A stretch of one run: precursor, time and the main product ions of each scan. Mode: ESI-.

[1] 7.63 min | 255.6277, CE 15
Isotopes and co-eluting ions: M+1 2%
{"mz": [83.050,96.960,100.102,116.927,116.931,117.051,141.126,165.867,187.003,187.113,195.175,199.849,211.166,239.220], "intensity": [380,605,211,559,407,281,378,394,239,253,506,506,520,999]}

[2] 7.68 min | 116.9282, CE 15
{"mz": [55.900,62.930,74.921,99.926,100.015,110.872,116.929], "intensity": [109,62,41,999,50,54,226]}

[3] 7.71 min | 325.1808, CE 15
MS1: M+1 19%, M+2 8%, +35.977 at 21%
{"mz": [101.953,116.928,119.047,133.062,170.006,174.956,176.819,183.011,185.007,197.026,198.032,236.269,239.069,259.744,261.219,267.194,325.180], "intensity": [39,39,34,32,86,31,38,692,131,131,36,33,66,32,103,38,999]}

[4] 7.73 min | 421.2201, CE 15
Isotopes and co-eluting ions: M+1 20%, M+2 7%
{"mz": [57.042,72.907,80.965,96.993,113.107,132.958,162.951,191.187,196.943,227.063,230.834,245.108,245.114,289.102,302.340,319.256,346.900,348.807,363.053,363.285,380.149,421.219], "intensity": [27,43,185,34,28,29,28,43,39,32,38,48,62,158,30,27,28,34,28,34,36,999]}

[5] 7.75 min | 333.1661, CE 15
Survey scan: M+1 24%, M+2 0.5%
{"mz": [150.104,173.095,179.140,179.144,180.143,191.100,191.107,219.137,223.133,224.137,245.113,245.190,267.121,268.128,288.773,289.103,290.095,290.108,333.169], "intensity": [165,327,87,147,58,48,100,46,226,57,999,103,69,45,42,376,43,75,175]}

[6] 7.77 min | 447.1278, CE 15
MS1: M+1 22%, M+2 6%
{"mz": [72.994,123.977,152.993,155.003,156.909,174.953,178.023,187.075,199.848,218.888,247.818,250.842,294.827,300.804,333.053,364.988,381.227,385.254,401.832,403.948,429.235,447.127], "intensity": [519,259,327,202,336,576,259,202,336,259,221,259,221,279,279,202,413,202,999,259,461,561]}

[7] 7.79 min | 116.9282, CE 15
{"mz": [93.866,99.926,100.926,101.078,111.102,116.927], "intensity": [48,999,252,84,63,429]}

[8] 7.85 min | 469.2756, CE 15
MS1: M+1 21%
{"mz": [96.960,97.035,112.985,197.856,206.897,218.853,255.051,266.994,274.067,291.807,291.844,325.177,333.257,339.140,339.250,351.163,381.227,408.276,425.313,427.213,435.264,469.276], "intensity": [60,11,13,13,16,14,12,12,23,11,18,13,11,16,11,12,55,12,16,27,13,999]}

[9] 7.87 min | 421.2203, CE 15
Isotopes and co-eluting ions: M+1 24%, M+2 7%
{"mz": [80.965,99.930,148.098,151.840,160.080,165.044,168.857,173.044,232.924,250.181,253.102,268.009,304.918,312.700,320.025,341.176,355.185,359.259,365.902,380.071,387.028,421.220], "intensity": [414,222,104,101,94,94,94,111,101,148,98,98,266,111,138,219,145,155,115,104,91,999]}

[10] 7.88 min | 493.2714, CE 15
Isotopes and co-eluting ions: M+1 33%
{"mz": [94.911,100.930,165.011,206.896,207.945,284.999,301.218,311.691,317.202,319.230,355.262,363.064,378.189,384.113,425.256,427.207,429.189,449.193,450.189,471.094,478.262,493.264], "intensity": [170,232,302,256,263,232,364,194,155,403,194,178,294,170,511,573,147,999,201,248,178,745]}

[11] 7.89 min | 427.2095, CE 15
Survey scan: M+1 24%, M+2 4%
{"mz": [96.960,138.910,162.903,173.058,189.848,202.995,206.023,210.849,221.186,223.836,229.083,231.923,232.824,272.816,292.796,293.173,314.754,325.135,325.788,360.724,382.115,427.209], "intensity": [91,133,40,35,47,44,40,44,47,80,75,44,60,58,35,47,38,35,35,38,55,999]}

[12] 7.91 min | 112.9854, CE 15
{"mz": [99.924,99.927,99.982,100.778], "intensity": [431,999,197,87]}

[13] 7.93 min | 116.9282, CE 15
{"mz": [52.898,55.033,59.044,62.088,65.979,70.952,77.108,79.943,83.932,99.926,100.105,100.925,101.924,101.930,103.874,116.928], "intensity": [52,92,95,56,98,137,111,56,118,999,49,144,59,66,174,642]}

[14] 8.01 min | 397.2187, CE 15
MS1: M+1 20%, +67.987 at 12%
{"mz": [93.861,96.956,96.963,101.120,122.975,134.087,169.991,183.175,195.042,258.230,260.127,296.976,297.902,299.961,306.318,324.704,337.394,347.266,354.763,375.694,393.767,397.219], "intensity": [44,46,37,46,46,77,39,62,49,38,33,72,33,33,72,34,40,65,33,82,40,999]}

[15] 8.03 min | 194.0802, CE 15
{"mz": [116.929,119.092,148.897,159.892,161.890,176.891,176.895,177.897,184.020], "intensity": [106,159,100,999,133,157,476,100,252]}

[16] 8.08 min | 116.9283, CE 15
{"mz": [99.926,100.925,116.929], "intensity": [999,50,287]}

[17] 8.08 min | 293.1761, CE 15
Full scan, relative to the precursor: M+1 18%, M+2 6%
{"mz": [96.960,176.899,238.840,259.113,274.820,293.176], "intensity": [316,17,13,20,19,999]}

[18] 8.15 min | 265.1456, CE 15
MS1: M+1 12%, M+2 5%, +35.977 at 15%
{"mz": [79.956,95.953,96.960,126.930,145.947,176.858,199.851,232.829,239.114,265.145], "intensity": [110,99,163,134,360,105,87,105,105,999]}

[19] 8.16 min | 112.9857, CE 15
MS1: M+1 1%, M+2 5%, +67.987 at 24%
{"mz": [90.907,97.934,98.128,99.926,100.078], "intensity": [63,80,127,999,63]}

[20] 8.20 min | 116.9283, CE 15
{"mz": [67.925,99.925,101.924,101.928,109.860,116.924,116.929], "intensity": [43,999,146,52,69,56,100]}

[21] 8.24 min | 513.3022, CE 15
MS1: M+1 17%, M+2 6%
{"mz": [77.882,96.961,97.865,112.984,190.861,190.892,205.838,206.896,232.923,238.831,264.852,267.168,332.751,337.899,395.187,400.722,414.276,414.689,448.229,456.236,488.143,513.302], "intensity": [28,40,26,43,48,74,24,64,27,67,30,33,27,33,33,34,51,25,40,27,54,999]}

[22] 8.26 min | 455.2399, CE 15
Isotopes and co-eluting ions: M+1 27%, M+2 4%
{"mz": [96.960,127.990,132.898,136.120,164.989,185.158,206.899,274.879,295.831,318.804,327.096,343.711,367.907,397.236,397.432,409.285,415.911,424.496,428.225,430.435,441.942,455.239], "intensity": [71,7,7,9,8,9,11,11,7,10,7,8,8,6,6,8,7,13,14,6,8,999]}

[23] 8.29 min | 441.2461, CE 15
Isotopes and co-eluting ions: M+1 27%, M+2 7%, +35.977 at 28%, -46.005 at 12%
{"mz": [96.960,113.927,153.126,162.052,199.850,201.040,201.845,227.016,228.870,237.909,238.837,268.776,311.221,320.867,327.108,328.822,329.764,346.899,364.772,374.059,379.999,441.246], "intensity": [180,66,78,30,65,27,54,53,29,32,35,29,54,42,41,29,56,36,26,47,62,999]}

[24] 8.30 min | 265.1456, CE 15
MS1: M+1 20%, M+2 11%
{"mz": [96.003,96.959,100.936,138.933,166.963,191.040,196.865,201.871,246.819,265.147], "intensity": [320,610,376,179,148,123,123,135,172,999]}

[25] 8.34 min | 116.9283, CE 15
{"mz": [58.046,76.021,81.899,99.926,100.097,101.019,101.104,104.949,116.927,116.931], "intensity": [75,60,40,999,82,53,62,44,91,43]}

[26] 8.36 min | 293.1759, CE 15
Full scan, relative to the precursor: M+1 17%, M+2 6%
{"mz": [56.969,96.961,118.927,157.010,159.892,171.080,173.877,183.011,183.016,184.098,187.112,199.850,209.028,232.826,266.090,293.178], "intensity": [118,456,98,169,66,43,118,71,30,83,75,49,166,83,69,999]}

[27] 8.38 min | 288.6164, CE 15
{"mz": [100.930,175.896,176.927,178.857,200.854,241.784,247.169], "intensity": [999,571,904,428,975,523,404]}

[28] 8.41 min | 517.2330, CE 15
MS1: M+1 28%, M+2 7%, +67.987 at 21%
{"mz": [71.015,186.876,199.850,200.250,221.887,248.960,297.203,298.832,300.803,312.766,331.767,331.910,347.731,381.223,389.229,390.738,414.037,449.248,450.073,450.252,470.213,517.231], "intensity": [61,58,109,48,54,63,63,54,54,73,56,58,109,52,48,71,50,999,61,458,88,318]}

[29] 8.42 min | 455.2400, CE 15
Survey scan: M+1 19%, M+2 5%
{"mz": [54.076,96.960,140.908,201.850,206.897,225.827,230.839,245.836,253.175,255.232,258.840,274.786,274.885,276.788,291.088,350.997,370.729,373.215,382.009,408.274,444.395,455.240], "intensity": [14,71,17,22,58,15,24,12,22,62,12,13,27,16,14,13,13,57,25,15,31,999]}

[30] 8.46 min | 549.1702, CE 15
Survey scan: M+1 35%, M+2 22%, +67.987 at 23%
{"mz": [180.973,187.004,204.899,208.820,213.035,242.015,251.807,257.029,288.074,300.808,325.183,331.915,392.185,393.220,395.165,400.772,417.214,418.771,434.692,480.213,485.274,485.282], "intensity": [221,200,231,200,284,179,358,452,273,999,210,231,179,200,231,305,242,326,200,189,263,232]}

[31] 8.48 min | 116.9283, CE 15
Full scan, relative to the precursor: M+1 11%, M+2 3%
{"mz": [74.033,98.061,99.926,99.976,100.125,100.129,100.928,101.019,101.923,103.020,115.106,116.928], "intensity": [63,67,999,41,41,51,138,45,93,43,51,604]}

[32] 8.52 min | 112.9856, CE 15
{"mz": [99.926,99.946], "intensity": [999,57]}

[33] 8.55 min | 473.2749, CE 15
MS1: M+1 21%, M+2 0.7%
{"mz": [138.911,205.158,206.896,207.180,238.830,244.180,268.121,291.819,312.766,324.155,325.177,338.779,356.031,380.236,407.700,425.183,443.235,457.245,458.245,458.956,465.060,473.276], "intensity": [15,64,21,39,17,16,19,26,20,19,59,23,21,35,23,23,26,203,40,18,28,999]}

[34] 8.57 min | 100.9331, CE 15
{"mz": [51.923,100.935], "intensity": [562,999]}

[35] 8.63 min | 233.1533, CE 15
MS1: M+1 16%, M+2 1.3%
{"mz": [130.937,167.032,173.021,188.872,214.913,233.150], "intensity": [702,463,366,390,999,901]}

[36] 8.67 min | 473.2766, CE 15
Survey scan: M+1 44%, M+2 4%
{"mz": [54.047,79.874,112.987,113.863,189.132,189.792,205.158,206.162,323.071,368.214,374.432,387.235,416.184,416.344,425.267,438.955,457.243,458.243,458.254,459.253,462.818,473.275], "intensity": [16,17,18,19,25,37,202,18,17,15,15,15,20,15,20,15,104,22,18,37,20,999]}

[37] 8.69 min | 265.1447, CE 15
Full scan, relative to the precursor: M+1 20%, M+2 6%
{"mz": [81.953,96.963,101.082,116.931,159.891,200.856,219.864,265.147], "intensity": [109,365,117,435,124,155,124,999]}

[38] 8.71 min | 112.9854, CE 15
{"mz": [99.926,100.422], "intensity": [999,209]}

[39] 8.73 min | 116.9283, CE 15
{"mz": [52.964,54.980,94.102,99.925,99.985,100.073,100.926,101.010,116.929], "intensity": [47,46,111,999,62,51,90,57,540]}

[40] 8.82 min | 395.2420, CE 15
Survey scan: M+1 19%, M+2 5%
{"mz": [59.013,96.960,102.933,117.014,122.976,148.921,171.008,176.815,257.847,275.772,283.103,294.184,295.119,302.807,305.178,323.150,326.187,332.758,338.069,390.866,395.242], "intensity": [15,101,65,14,41,18,17,14,30,12,33,9,17,23,10,17,21,12,10,9,999]}

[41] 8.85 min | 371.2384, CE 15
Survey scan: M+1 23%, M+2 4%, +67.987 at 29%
{"mz": [108.988,147.009,187.010,192.921,205.902,236.838,238.834,297.237,307.195,313.234,313.755,315.247,315.259,316.255,318.257,325.181,339.158,351.971], "intensity": [413,325,467,239,206,239,999,836,858,174,152,766,157,608,250,304,402,217]}

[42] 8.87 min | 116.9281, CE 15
{"mz": [51.004,99.130,99.925,100.928,116.929], "intensity": [59,47,999,153,402]}

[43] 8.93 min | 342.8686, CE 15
{"mz": [102.930,116.929,135.894,138.910,150.916,162.908,172.882,173.024,200.853,202.006,205.158,206.897,208.894,214.878,215.102,236.897,286.803,297.369,300.812,315.249], "intensity": [200,646,200,999,176,247,259,341,176,411,717,635,188,341,294,188,176,176,235,705]}

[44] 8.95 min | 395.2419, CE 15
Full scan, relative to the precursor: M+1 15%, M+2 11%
{"mz": [96.961,122.975,132.926,146.924,199.036,207.213,214.838,219.861,220.862,238.212,283.786,294.705,306.839,314.125,328.737,330.036,338.755,354.366,371.145,371.663,376.776,395.241], "intensity": [106,17,24,23,23,16,18,17,17,19,24,17,17,33,39,32,16,21,17,19,17,999]}

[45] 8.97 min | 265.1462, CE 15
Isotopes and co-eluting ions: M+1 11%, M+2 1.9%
{"mz": [116.930,147.128,155.987,201.856,221.155,223.171,223.206,265.145], "intensity": [319,217,232,319,217,232,290,999]}

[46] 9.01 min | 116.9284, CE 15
{"mz": [50.913,54.967,58.033,99.926,99.963,100.134,100.928,105.886,116.928], "intensity": [64,41,41,999,41,96,111,52,447]}

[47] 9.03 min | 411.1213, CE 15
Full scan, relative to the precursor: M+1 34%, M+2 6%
{"mz": [86.068,99.928,121.031,146.920,172.187,192.960,206.899,207.892,208.828,222.158,311.006,314.756,316.254,324.256,392.120,393.099,393.107,393.116,394.120,395.113,411.115,411.124], "intensity": [256,240,628,372,267,256,512,337,791,233,302,256,302,256,279,296,999,451,919,244,464,734]}

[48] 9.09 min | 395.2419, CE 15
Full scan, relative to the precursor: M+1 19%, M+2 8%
{"mz": [77.966,92.978,94.981,96.956,96.960,98.941,115.918,116.929,118.069,134.148,146.936,170.185,208.848,225.222,270.722,328.703,332.052,334.236,336.400,353.210,373.984,395.241], "intensity": [15,15,18,13,76,12,20,13,19,28,30,27,21,22,18,15,24,13,29,14,14,999]}

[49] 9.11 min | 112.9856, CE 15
{"mz": [97.930,99.926], "intensity": [79,999]}

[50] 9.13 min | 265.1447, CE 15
{"mz": [79.956,95.951,96.959,96.962,111.021,121.902,130.097,153.092,159.889,179.057,183.911,228.831,265.145], "intensity": [334,214,999,646,441,361,388,508,201,267,348,588,789]}

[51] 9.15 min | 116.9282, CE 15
{"mz": [54.044,99.926,100.925,116.929], "intensity": [114,999,150,454]}

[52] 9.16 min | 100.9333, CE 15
{"mz": [67.111,83.931], "intensity": [583,999]}

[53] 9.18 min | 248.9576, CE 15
{"mz": [116.900,196.054,205.155,209.078,223.043], "intensity": [999,203,257,540,203]}

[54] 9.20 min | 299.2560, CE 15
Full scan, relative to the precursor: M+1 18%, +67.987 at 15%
{"mz": [58.939,97.067,101.954,102.851,112.986,115.919,117.854,123.039,124.167,146.015,186.154,194.196,200.116,211.096,227.989,253.253,281.893,284.094,295.121,295.330,297.241,299.256], "intensity": [32,33,27,14,14,17,17,25,21,13,34,22,29,17,13,41,17,16,17,17,27,999]}

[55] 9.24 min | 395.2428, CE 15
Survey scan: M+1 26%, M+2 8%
{"mz": [69.097,79.956,96.961,102.933,102.948,116.926,146.922,148.918,148.939,159.892,177.900,194.921,222.956,238.828,254.975,312.003,322.761,327.314,336.060,364.757,383.784,395.242], "intensity": [42,20,25,20,24,20,42,28,26,19,35,22,25,31,77,50,22,66,27,40,47,999]}

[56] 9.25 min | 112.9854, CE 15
{"mz": [57.014,93.831,97.933,99.926,106.428], "intensity": [87,59,63,999,130]}

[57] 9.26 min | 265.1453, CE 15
{"mz": [51.997,96.956,96.962,152.034,183.855,191.055,199.846,199.853,200.850,209.069,232.827,247.260,265.145], "intensity": [72,115,251,96,72,120,88,101,173,154,110,72,999]}

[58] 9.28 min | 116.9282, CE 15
{"mz": [56.974,59.045,60.887,73.974,77.008,77.921,94.939,99.926,100.925,100.929,109.092,114.984,116.928], "intensity": [43,41,57,47,77,49,63,999,60,50,83,61,251]}

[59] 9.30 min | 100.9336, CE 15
{"mz": [57.798], "intensity": [999]}

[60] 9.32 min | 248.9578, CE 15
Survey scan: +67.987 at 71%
{"mz": [60.497,63.392,158.864,171.054,232.831], "intensity": [999,350,357,321,339]}

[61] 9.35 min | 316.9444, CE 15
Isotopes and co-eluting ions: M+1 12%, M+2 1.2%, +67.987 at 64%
{"mz": [99.928,112.986,114.985,116.929,138.912,204.050,217.094,232.980,243.023,249.144,286.239], "intensity": [561,438,616,999,479,219,452,246,219,219,301]}

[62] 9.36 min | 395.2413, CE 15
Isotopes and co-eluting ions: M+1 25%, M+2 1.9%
{"mz": [79.959,96.959,99.926,100.933,102.934,116.928,132.877,138.068,148.916,176.879,183.013,227.201,236.048,311.363,311.765,339.190,339.202,353.121,357.221,358.828,395.239,395.246], "intensity": [48,72,78,51,81,90,48,65,51,67,115,76,62,51,44,70,46,60,74,44,999,777]}

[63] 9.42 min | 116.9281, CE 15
{"mz": [67.900,70.005,77.056,86.976,89.062,94.888,98.004,99.926,100.097,100.927,101.926,114.932,116.929], "intensity": [56,85,45,101,70,85,54,999,105,81,65,72,605]}

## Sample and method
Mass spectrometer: Waters SYNAPT G2-S
